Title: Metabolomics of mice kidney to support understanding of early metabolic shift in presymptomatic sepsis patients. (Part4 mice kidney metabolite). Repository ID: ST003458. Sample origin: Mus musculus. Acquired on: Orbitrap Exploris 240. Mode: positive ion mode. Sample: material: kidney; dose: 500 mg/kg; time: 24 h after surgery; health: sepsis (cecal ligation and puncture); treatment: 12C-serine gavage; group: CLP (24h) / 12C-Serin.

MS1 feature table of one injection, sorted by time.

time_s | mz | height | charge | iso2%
427 | 88.021 | 6.9e5 | - | -
427 | 770.699 | 6.0e5 | - | -
427 | 186.112 | 5.3e5 | - | -
427 | 771.060 | 5.1e5 | - | -
427 | 825.713 | 4.7e5 | - | -
427 | 812.943 | 3.7e5 | 2 | -
427 | 241.204 | 2.2e6 | - | -
427 | 827.190 | 9.8e5 | 2 | -
427 | 971.022 | 9.2e5 | - | -
427 | 970.771 | 8.8e5 | 2 | -
427 | 752.928 | 8.0e5 | - | -
427 | 656.373 | 7.6e5 | - | -
427 | 819.964 | 7.2e5 | - | -
427 | 776.817 | 6.9e5 | - | -
427 | 662.154 | 6.5e5 | - | -
427 | 228.232 | 5.9e5 | - | -
427 | 629.334 | 5.7e5 | - | -
427 | 629.083 | 5.4e5 | - | -
427 | 629.369 | 5.3e5 | - | -
427 | 662.354 | 5.2e5 | - | -
427 | 971.522 | 5.0e5 | - | -
427 | 784.939 | 4.8e5 | - | -
427 | 544.317 | 4.6e5 | - | -
427 | 785.189 | 3.9e5 | - | -
427 | 753.179 | 3.7e5 | - | -
428 | 539.378 | 1.5e6 | 1 | -
428 | 852.694 | 1.4e6 | 2 | -
428 | 777.019 | 1.1e6 | - | -
428 | 297.158 | 1.0e6 | - | -
428 | 752.678 | 9.4e5 | - | -
428 | 551.381 | 9.3e5 | - | -
428 | 852.443 | 8.8e5 | 2 | -
428 | 698.907 | 8.4e5 | - | -
428 | 777.219 | 6.8e5 | - | -
428 | 533.341 | 6.6e5 | - | -
428 | 227.175 | 5.8e5 | - | -
428 | 682.355 | 5.4e5 | - | -
428 | 752.428 | 4.7e5 | - | -
428 | 199.180 | 4.6e5 | - | -
429 | 159.065 | 2.0e6 | - | -
429 | 507.318 | 1.6e6 | - | -
429 | 821.460 | 1.2e6 | 2 | -
429 | 821.710 | 1.1e6 | - | -
429 | 529.300 | 1.0e6 | - | -
429 | 627.688 | 9.7e5 | 3 | -
429 | 845.918 | 8.7e5 | 2 | -
429 | 548.356 | 7.4e5 | - | -
429 | 806.952 | 6.5e5 | 2 | -
429 | 564.281 | 6.0e5 | - | -
429 | 555.355 | 5.7e5 | - | -
429 | 673.385 | 5.7e5 | - | -
429 | 682.556 | 5.6e5 | - | -
429 | 429.308 | 5.1e5 | - | -
429 | 301.162 | 4.1e5 | - | -
429 | 229.144 | 4.1e5 | - | -
429 | 673.184 | 3.6e5 | - | -
429 | 335.134 | 3.5e5 | - | -
429 | 357.116 | 2.7e6 | - | -
429 | 638.691 | 1.6e6 | 3 | -
429 | 807.203 | 1.0e6 | 2 | -
429 | 648.848 | 5.0e5 | 2 | -
429 | 768.561 | 4.7e5 | - | -
429 | 921.870 | 4.1e5 | - | -
430 | 354.179 | 1.8e6 | - | -
430 | 374.229 | 1.6e6 | - | -
430 | 396.211 | 1.3e6 | - | -
430 | 577.367 | 7.6e5 | - | -
430 | 698.146 | 7.6e5 | 2 | -
430 | 697.897 | 7.6e5 | 2 | -
430 | 705.935 | 6.8e5 | - | -
430 | 765.451 | 6.1e5 | - | -
430 | 455.739 | 6.0e5 | - | -
430 | 173.117 | 4.5e5 | - | -
430 | 819.262 | 4.4e5 | - | -
430 | 180.102 | 4.0e5 | - | -
431 | 973.297 | 1.5e6 | - | -
431 | 218.139 | 1.4e6 | - | -
431 | 973.498 | 1.3e6 | - | -
431 | 695.501 | 1.1e6 | - | -
431 | 658.976 | 1.0e6 | - | -
431 | 659.176 | 9.7e5 | - | -
431 | 614.838 | 9.7e5 | - | -
431 | 705.648 | 9.7e5 | - | -
431 | 823.716 | 9.0e5 | - | -
431 | 823.090 | 8.8e5 | 3 | -
431 | 973.699 | 8.7e5 | - | -
431 | 973.097 | 8.6e5 | 1 | -
431 | 705.505 | 7.9e5 | - | -
431 | 200.128 | 7.9e5 | - | -
431 | 705.792 | 7.5e5 | - | -
431 | 822.922 | 7.5e5 | 3 | -
431 | 823.469 | 6.6e5 | - | -
431 | 695.931 | 6.4e5 | - | -
431 | 321.131 | 6.4e5 | - | -
431 | 195.099 | 6.0e5 | - | -
431 | 659.378 | 5.7e5 | - | -
431 | 109.101 | 5.3e5 | - | -
431 | 830.456 | 5.3e5 | - | -
431 | 834.442 | 5.0e5 | - | -
431 | 830.556 | 4.6e5 | - | -
431 | 658.775 | 4.5e5 | - | -
431 | 830.356 | 4.3e5 | - | -
431 | 706.080 | 3.7e5 | - | -
431 | 107.085 | 3.6e5 | - | -
431 | 380.252 | 3.5e5 | - | -
431 | 378.239 | 1.8e6 | - | -
431 | 811.250 | 1.6e6 | 3 | -
431 | 366.237 | 1.4e6 | - | -
431 | 811.082 | 1.2e6 | 3 | -
431 | 695.644 | 1.0e6 | - | -
431 | 695.357 | 9.4e5 | - | -
431 | 580.802 | 9.0e5 | - | -
431 | 695.787 | 8.6e5 | - | -
431 | 155.107 | 8.4e5 | - | -
431 | 400.221 | 7.3e5 | - | -
431 | 810.916 | 5.5e5 | - | -
431 | 973.900 | 5.2e5 | - | -
431 | 599.381 | 4.8e5 | - | -
431 | 562.348 | 4.0e5 | - | -
431 | 783.923 | 4.0e5 | - | -
431 | 213.160 | 3.9e5 | - | -
431 | 794.853 | 3.8e5 | - | -
431 | 845.441 | 3.6e5 | - | -
432 | 840.227 | 2.6e6 | 2 | -
432 | 840.478 | 2.1e6 | - | -
432 | 677.367 | 2.0e6 | 1 | 16
432 | 615.355 | 2.0e6 | 1 | -
432 | 672.584 | 1.9e6 | - | -
432 | 672.383 | 1.7e6 | - | -
432 | 672.784 | 1.3e6 | - | -
432 | 415.292 | 1.2e6 | - | -
432 | 839.977 | 1.1e6 | 1 | -
432 | 672.183 | 1.0e6 | - | -
432 | 699.348 | 9.1e5 | 1 | -
432 | 672.985 | 7.2e5 | - | -
432 | 560.654 | 6.0e5 | - | -
432 | 843.221 | 5.8e5 | - | -
432 | 805.685 | 5.3e5 | - | -
432 | 680.385 | 5.2e5 | - | -
432 | 842.970 | 4.3e5 | - | -
432 | 437.274 | 3.5e5 | - | -
433 | 686.791 | 8.2e5 | - | -
433 | 726.802 | 7.0e5 | - | -
433 | 782.421 | 6.3e5 | 3 | -
433 | 726.660 | 6.2e5 | - | -
433 | 330.239 | 5.3e5 | - | -
433 | 560.487 | 5.1e5 | 3 | -
433 | 686.992 | 5.1e5 | - | -
433 | 857.735 | 5.0e5 | 2 | -
433 | 847.433 | 4.6e5 | 3 | -
433 | 847.933 | 4.3e5 | - | -
433 | 726.516 | 3.9e5 | - | -
433 | 756.629 | 1.3e6 | - | -
433 | 756.430 | 1.2e6 | - | -
433 | 756.830 | 1.1e6 | - | -
433 | 439.253 | 7.4e5 | - | -
433 | 630.694 | 7.4e5 | - | -
433 | 630.525 | 7.2e5 | - | -
433 | 757.031 | 6.6e5 | - | -
433 | 857.985 | 6.3e5 | 2 | -
433 | 686.591 | 6.2e5 | - | -
433 | 759.702 | 5.5e5 | - | -
433 | 417.271 | 5.2e5 | - | -
433 | 945.537 | 4.8e5 | - | -
433 | 273.167 | 4.3e5 | - | -
433 | 945.785 | 4.3e5 | - | -
433 | 713.603 | 4.2e5 | - | -
433 | 117.091 | 3.9e5 | - | -
434 | 498.816 | 1.7e6 | 2 | -
434 | 749.425 | 1.5e6 | 3 | -
434 | 759.451 | 4.6e5 | 2 | -
434 | 562.571 | 3.7e5 | - | -
434 | 463.292 | 3.5e5 | - | -
435 | 327.170 | 2.1e6 | - | -
435 | 354.179 | 1.5e6 | - | -
435 | 199.094 | 1.0e6 | - | -
435 | 177.112 | 9.9e5 | - | -
435 | 103.039 | 9.2e5 | - | -
435 | 599.340 | 6.0e5 | - | -
435 | 782.714 | 5.3e5 | - | -
435 | 127.015 | 4.8e5 | - | -
435 | 832.154 | 4.8e5 | 3 | -
435 | 782.514 | 3.9e5 | - | -
435 | 782.613 | 3.6e5 | - | -
435 | 621.846 | 2.2e6 | 2 | -
435 | 155.047 | 1.0e6 | - | -
435 | 366.181 | 7.8e5 | - | -
435 | 356.255 | 5.9e5 | - | -
435 | 597.302 | 3.7e5 | - | -
436 | 601.372 | 9.3e5 | - | -
436 | 732.425 | 9.0e5 | 3 | -
436 | 861.492 | 8.1e5 | - | -
436 | 689.594 | 7.5e5 | - | -
436 | 392.255 | 7.0e5 | - | -
436 | 689.795 | 6.1e5 | - | -
436 | 689.393 | 6.0e5 | - | -
436 | 861.239 | 4.2e5 | 2 | -
436 | 861.993 | 4.1e5 | - | -
436 | 689.194 | 3.8e5 | - | -
436 | 709.078 | 3.7e5 | - | -
